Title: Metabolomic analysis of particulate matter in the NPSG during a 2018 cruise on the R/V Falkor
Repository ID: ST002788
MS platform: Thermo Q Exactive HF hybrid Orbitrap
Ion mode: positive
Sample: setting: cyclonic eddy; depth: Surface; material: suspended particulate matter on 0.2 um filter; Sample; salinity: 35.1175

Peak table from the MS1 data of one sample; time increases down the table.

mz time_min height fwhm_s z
90.092 9.24 8.5e4 16 -
83.038 9.24 6.7e4 72 -
234.041 9.24 6.3e4 48 -
186.965 9.24 4.9e4 42 -
440.012 9.24 4.9e4 4 -
171.994 9.25 1.2e5 66 -
877.069 9.25 1.1e5 33 -
183.161 9.25 5.2e4 12 -
474.553 9.25 4.6e4 8 -
130.159 9.25 4.4e4 7 -
129.091 9.25 3.6e4 8 -
101.108 9.27 2.7e5 9 -
714.566 9.27 1.3e5 32 -
182.970 9.27 1.0e5 55 -
600.020 9.27 6.7e4 43 -
498.058 9.27 6.5e4 13 -
654.072 9.27 5.3e4 26 -
710.570 9.27 4.8e4 17 -
184.145 9.28 9.8e4 7 -
760.029 9.28 8.7e4 19 -
763.024 9.28 6.1e4 27 -
140.107 9.28 5.9e4 24 -
155.029 9.30 1.2e5 5 -
73.035 9.30 5.4e4 29 -
93.041 9.30 5.3e4 24 -
86.097 9.31 1.6e5 5 -
158.081 9.31 5.0e4 17 -
172.145 9.33 6.6e4 5 -
64.017 9.33 4.3e4 10 -
153.074 9.33 3.7e4 11 -
254.937 9.33 3.6e4 10 -
144.113 9.34 7.6e4 8 -
138.103 9.34 4.9e4 16 -
196.067 9.34 4.2e4 33 -
269.924 9.34 3.9e4 12 -
79.022 9.36 1.7e5 5 -
311.549 9.36 1.2e5 6 -
180.073 9.36 1.1e5 15 -
140.082 9.36 5.6e4 9 -
99.092 9.36 5.0e4 9 -
113.071 9.36 4.0e4 6 -
288.933 9.38 1.9e5 49 -
164.128 9.38 1.8e5 6 -
109.076 9.38 1.8e5 8 -
126.103 9.38 1.4e5 7 -
170.140 9.38 8.0e4 7 -
186.971 9.38 5.0e4 40 -
170.951 9.38 4.1e4 19 -
153.114 9.38 3.9e4 6 -
153.987 9.38 3.8e4 8 -
73.077 9.39 1.7e5 8 -
114.103 9.39 1.1e5 8 -
268.911 9.39 7.4e4 23 -
221.957 9.39 7.3e4 57 -
238.984 9.39 4.8e4 33 -
358.510 9.39 4.7e4 11 -
130.098 9.41 2.3e5 7 -
128.118 9.41 1.1e5 14 -
184.968 9.41 1.0e5 54 -
85.077 9.41 7.7e4 12 -
98.061 9.41 7.2e4 143 -
112.087 9.41 7.1e4 8 -
115.557 9.41 7.0e4 116 -
121.076 9.41 5.4e4 6 -
139.098 9.41 3.9e4 4 -
209.987 9.42 2.6e5 66 -
181.986 9.42 2.4e5 59 -
185.981 9.42 1.1e5 57 -
76.076 9.42 7.2e4 5 -
93.041 9.42 4.8e4 15 -
348.202 9.42 4.2e4 21 -
276.957 9.42 4.0e4 7 -
183.984 9.44 2.6e5 61 -
170.010 9.44 2.1e5 57 -
172.007 9.44 1.7e5 60 -
174.995 9.44 1.7e5 58 -
219.960 9.44 1.4e5 51 -
293.931 9.44 1.1e5 22 -
128.983 9.44 8.9e4 55 -
236.987 9.44 7.6e4 51 -
133.968 9.44 7.1e4 13 -
158.975 9.44 5.7e4 29 -
266.931 9.44 5.2e4 10 -
168.961 9.45 2.6e5 61 -
174.988 9.45 2.1e5 65 -
263.933 9.45 1.3e5 22 -
86.072 9.45 1.2e5 10 -
120.066 9.45 1.0e5 42 -
266.914 9.45 1.0e5 24 -
217.963 9.45 9.4e4 55 -
187.108 9.45 8.7e4 6 -
303.903 9.45 8.3e4 29 -
279.903 9.45 5.4e4 10 -
132.984 9.45 5.1e4 19 -
213.981 9.45 4.8e4 11 -
250.907 9.47 1.4e5 14 -
383.852 9.47 1.2e5 14 1
162.076 9.47 9.1e4 29 -
271.101 9.47 6.8e4 15 -
264.917 9.47 6.1e4 33 -
127.098 9.47 5.9e4 20 -
234.990 9.47 5.5e4 46 -
248.903 9.47 5.3e4 21 -
115.060 9.47 4.2e4 8 -
170.958 9.48 1.6e5 62 -
279.950 9.48 8.5e4 25 -
387.847 9.48 7.3e4 14 -
295.928 9.48 6.8e4 18 -
241.930 9.48 4.4e4 10 -
293.923 9.50 2.0e5 27 1
265.930 9.50 1.8e5 24 -
211.984 9.50 1.8e5 57 -
301.906 9.50 1.3e5 20 -
254.901 9.50 6.7e4 16 -
176.992 9.50 5.9e4 61 -
299.909 9.50 5.4e4 44 -
275.135 9.50 5.3e4 17 -
313.883 9.50 4.7e4 16 -
154.123 9.50 4.2e4 13 -
165.114 9.50 3.7e4 18 -
292.927 9.51 1.5e5 54 -
315.880 9.51 5.7e4 14 -
347.145 9.53 2.3e5 23 -
277.953 9.53 1.7e5 19 1
117.955 9.53 1.4e5 66 -
60.058 9.53 1.4e5 25 -
101.977 9.53 1.2e5 17 -
385.849 9.53 1.2e5 11 1
267.927 9.53 1.1e5 15 -
234.929 9.53 1.0e5 21 -
238.924 9.53 7.4e4 15 -
292.888 9.53 7.3e4 16 -
163.012 9.53 6.2e4 18 -
277.906 9.53 5.8e4 15 -
381.855 9.53 5.5e4 10 -
174.011 9.53 5.0e4 6 -
159.936 9.53 4.9e4 21 -
117.991 9.55 2.0e5 15 -
218.960 9.55 1.9e5 7 -
275.956 9.55 1.6e5 21 -
145.001 9.55 1.6e5 24 -
252.904 9.55 1.5e5 20 -
144.004 9.55 1.4e5 14 -
236.926 9.55 1.3e5 14 -
198.965 9.55 1.3e5 91 -
200.962 9.55 1.0e5 86 -
234.974 9.55 8.2e4 7 -
236.971 9.55 8.0e4 11 -
157.939 9.55 6.9e4 20 -
119.988 9.55 6.9e4 21 -
296.882 9.55 6.3e4 13 -
216.963 9.56 2.2e5 6 -
294.885 9.56 9.4e4 11 -
216.972 9.56 8.3e4 6 -
220.958 9.56 7.0e4 6 -
262.950 9.56 6.0e4 6 -
232.941 9.56 5.9e4 6 -
185.031 9.58 2.0e5 19 -
242.987 9.58 1.7e5 6 -
256.988 9.58 1.3e5 5 -
217.008 9.58 1.2e5 8 -
157.971 9.58 1.1e5 6 -
261.984 9.58 1.1e5 8 -
286.977 9.58 8.6e4 8 -
258.984 9.58 8.0e4 4 -
274.954 9.58 6.8e4 4 -
175.981 9.58 6.7e4 5 -
234.938 9.58 6.5e4 4 -
219.005 9.58 6.1e4 6 -
260.953 9.58 5.9e4 5 -
196.133 9.58 4.7e4 19 -
214.975 9.59 1.8e5 6 -
202.992 9.59 1.3e5 5 -
244.984 9.59 7.5e4 7 -
159.968 9.59 6.1e4 5 -
288.974 9.59 5.4e4 5 -
202.041 9.59 4.9e4 9 -
74.033 9.59 4.6e4 10 -
158.081 9.59 3.9e4 8 -
210.076 9.61 1.2e5 16 -
159.077 9.61 1.1e5 14 -
148.043 9.61 1.0e5 12 -
197.096 9.61 8.7e4 16 -
194.053 9.61 4.9e4 12 -
156.077 9.62 2.2e5 21 -
200.042 9.62 2.1e5 211 -
437.997 9.62 1.4e5 25 1
214.108 9.62 8.0e4 27 -
179.054 9.62 7.6e4 81 -
144.052 9.62 6.7e4 209 -
234.097 9.62 5.8e4 10 -
98.069 9.62 4.9e4 5 -
316.000 9.62 4.9e4 7 -
350.017 9.62 4.1e4 4 -
226.021 9.64 2.8e5 207 -
218.139 9.64 1.8e5 31 -
220.118 9.64 1.7e5 22 -
129.066 9.64 1.4e5 14 -
308.991 9.64 8.4e4 31 -
321.106 9.64 7.6e4 4 -
153.074 9.64 7.1e4 183 -
95.049 9.64 7.0e4 7 -
232.984 9.64 6.5e4 114 -
350.181 9.64 6.3e4 9 -
283.283 9.64 5.5e4 4 -
236.095 9.64 4.9e4 14 -
236.113 9.64 3.7e4 7 -
142.002 9.65 2.3e5 207 -
160.013 9.65 1.8e5 208 -
271.008 9.65 1.7e5 208 -
396.970 9.65 1.4e5 164 -
146.081 9.65 1.3e5 92 -
294.155 9.65 7.4e4 17 -
192.087 9.65 5.4e4 11 -
101.985 9.65 5.3e4 13 -
406.244 9.65 4.7e4 8 -
420.259 9.65 4.4e4 8 -
314.998 9.67 2.6e5 207 -
174.113 9.67 7.7e4 160 -
498.951 9.67 7.1e4 21 -
128.071 9.67 6.5e4 210 -
189.018 9.67 5.7e4 15 -
85.065 9.67 5.3e4 51 -
216.086 9.67 5.3e4 16 -
224.128 9.67 4.9e4 5 -
436.254 9.67 3.8e4 4 -
98.072 9.68 2.1e5 6 -
148.106 9.68 1.8e5 5 -
125.071 9.68 1.4e5 226 -
95.061 9.68 1.1e5 29 -
140.082 9.68 1.0e5 6 -
113.071 9.68 8.7e4 10 -
203.092 9.68 7.2e4 40 -
112.051 9.68 6.3e4 39 -
160.097 9.68 6.2e4 81 -
84.056 9.68 4.8e4 11 -
118.123 9.68 4.8e4 18 -
214.144 9.68 4.8e4 6 -
137.056 9.68 4.5e4 15 -
168.066 9.70 2.7e5 432 -
170.118 9.70 1.4e5 432 -
454.961 9.70 8.0e4 19 -
279.002 9.70 7.8e4 33 -
64.017 9.70 7.7e4 102 -
242.139 9.70 6.3e4 102 -
306.155 9.70 6.2e4 101 -
179.997 9.70 6.1e4 19 -
542.941 9.70 5.9e4 13 -
183.138 9.70 5.8e4 9 -
394.007 9.70 5.5e4 17 -
166.098 9.70 5.3e4 26 -
266.160 9.70 5.3e4 11 -
99.041 9.70 5.2e4 14 -
119.069 9.70 5.1e4 24 -
226.108 9.70 4.9e4 7 -
196.097 9.70 4.8e4 24 -
245.139 9.70 4.7e4 7 -
257.102 9.70 4.7e4 15 -
99.045 9.71 2.6e5 530 -
201.039 9.71 2.6e5 208 -
110.072 9.71 2.4e5 44 -
250.129 9.71 1.4e5 24 -
230.045 9.71 1.4e5 19 -
130.047 9.71 1.3e5 15 -
185.081 9.71 1.2e5 352 -
301.165 9.71 8.2e4 72 -
218.103 9.71 7.0e4 73 -
246.134 9.71 5.8e4 23 -
239.164 9.71 5.8e4 101 -
261.134 9.71 5.7e4 18 -
149.060 9.71 5.0e4 9 -
177.091 9.71 4.8e4 11 -
501.914 9.74 6.5e4 23 -
318.112 9.76 5.3e4 10 -
350.017 9.76 3.7e4 8 -
185.026 9.77 1.3e5 206 -
414.981 9.77 8.2e4 54 -
210.113 9.77 6.7e4 103 -
152.036 9.77 5.7e4 5 -
264.181 9.77 4.2e4 8 -
250.111 9.79 1.4e5 12 -
197.995 9.79 5.7e4 28 -
154.123 9.79 4.7e4 14 -
113.097 9.79 4.2e4 9 -
226.144 9.79 4.2e4 11 -
166.071 9.80 2.4e5 211 -
140.047 9.80 9.3e4 12 -
163.076 9.80 5.8e4 215 -
259.008 9.80 4.3e4 9 -
73.077 9.80 3.8e4 11 -
106.087 9.82 9.7e4 169 -
156.102 9.82 6.7e4 129 -
176.026 9.82 5.2e4 27 -
226.108 9.82 4.0e4 8 -
217.107 9.83 1.0e5 210 -
188.092 9.83 6.7e4 26 -
121.966 9.83 4.3e4 9 -
146.093 9.85 2.3e5 13 -
276.144 9.85 1.4e5 394 -
192.069 9.85 9.3e4 10 -
183.036 9.85 7.9e4 79 -
91.543 9.85 6.2e4 7 -
280.139 9.85 6.0e4 13 -
243.017 9.85 5.8e4 21 -
360.202 9.85 5.0e4 53 -
207.073 9.86 8.3e4 131 -
143.070 9.86 6.1e4 156 -
297.170 9.86 5.0e4 18 -
316.176 9.86 4.9e4 7 -
241.155 9.86 4.8e4 59 -
131.118 9.88 1.2e5 208 -
153.055 9.88 1.2e5 110 -
352.981 9.88 1.2e5 62 1
135.117 9.88 8.0e4 135 -
112.084 9.88 6.3e4 209 -
265.074 9.88 6.1e4 8 -
140.067 9.88 5.8e4 72 -
374.217 9.88 4.9e4 24 -
244.118 9.88 4.5e4 19 -
140.997 9.88 4.5e4 7 -
93.070 9.89 1.4e5 550 -
316.212 9.89 6.6e4 214 -
318.112 9.89 5.1e4 6 -
291.079 9.89 4.9e4 10 -
390.212 9.89 4.6e4 20 -
224.037 9.91 1.1e5 51 -
106.038 9.91 5.0e4 20 -
147.984 9.91 4.8e4 7 -
332.171 9.91 4.8e4 7 -
122.689 9.91 4.5e4 6 -
88.040 9.91 3.8e4 8 -
171.077 9.92 2.7e5 15 -
173.081 9.92 5.6e4 94 -
335.189 9.92 4.7e4 19 -
175.112 9.92 3.6e4 8 -
234.134 9.94 1.6e5 217 -
102.055 9.94 9.1e4 22 -
302.196 9.94 6.8e4 228 -
382.244 9.94 6.3e4 90 -
137.060 9.94 6.0e4 42 -
196.133 9.94 5.8e4 18 -
165.128 9.94 5.4e4 16 -
227.330 9.94 5.1e4 26 -
272.150 9.94 4.7e4 65 -
332.083 9.95 2.1e5 12 -
251.099 9.95 6.5e4 14 -
112.040 9.95 5.0e4 15 -
113.071 9.95 4.7e4 11 -
181.122 9.97 1.8e5 508 -
202.108 9.97 1.7e5 16 -
148.074 9.97 1.2e5 18 -
291.069 9.97 9.5e4 14 -
111.069 9.97 6.5e4 6 -
274.274 9.97 5.3e4 36 -
100.113 9.97 4.5e4 5 -
91.055 9.98 2.2e5 544 -
147.117 9.98 5.3e4 52 -
144.077 9.98 4.3e4 8 -
85.029 10.00 1.2e5 20 -
96.081 10.00 4.8e4 30 -
101.028 10.00 4.7e4 6 -
187.097 10.01 9.7e4 226 -
83.038 10.01 7.8e4 70 -
167.071 10.01 7.0e4 39 -
420.259 10.01 5.8e4 134 -
111.044 10.03 1.4e5 390 -
371.187 10.03 1.3e5 12 -
201.112 10.03 1.1e5 50 -
121.065 10.03 8.1e4 38 -
436.254 10.03 7.2e4 47 -
145.050 10.03 7.2e4 20 -
177.128 10.03 7.0e4 131 -
320.171 10.03 7.0e4 113 -
408.223 10.03 6.8e4 134 -
127.039 10.03 6.6e4 16 -
161.096 10.03 6.0e4 213 -
229.107 10.03 5.9e4 218 -
149.060 10.03 5.8e4 28 -
352.233 10.03 5.8e4 87 -
225.149 10.03 5.7e4 113 -
283.283 10.03 5.7e4 28 -
199.133 10.03 5.4e4 63 -
454.961 10.03 5.2e4 40 -
142.007 10.03 4.3e4 5 -
249.185 10.03 4.1e4 8 -
308.207 10.03 4.0e4 7 -
253.078 10.03 3.7e4 8 -
334.186 10.04 2.4e5 226 -
168.044 10.04 2.2e5 209 -
127.076 10.04 1.8e5 432 -
239.139 10.04 1.7e5 157 -
306.191 10.04 1.4e5 212 -
195.138 10.04 1.4e5 428 -
215.128 10.04 1.3e5 429 -
119.086 10.04 1.2e5 408 -
365.093 10.04 1.1e5 11 -
264.144 10.04 1.1e5 103 -
239.128 10.04 1.1e5 404 -
246.170 10.04 1.0e5 219 -
232.155 10.04 9.4e4 167 -
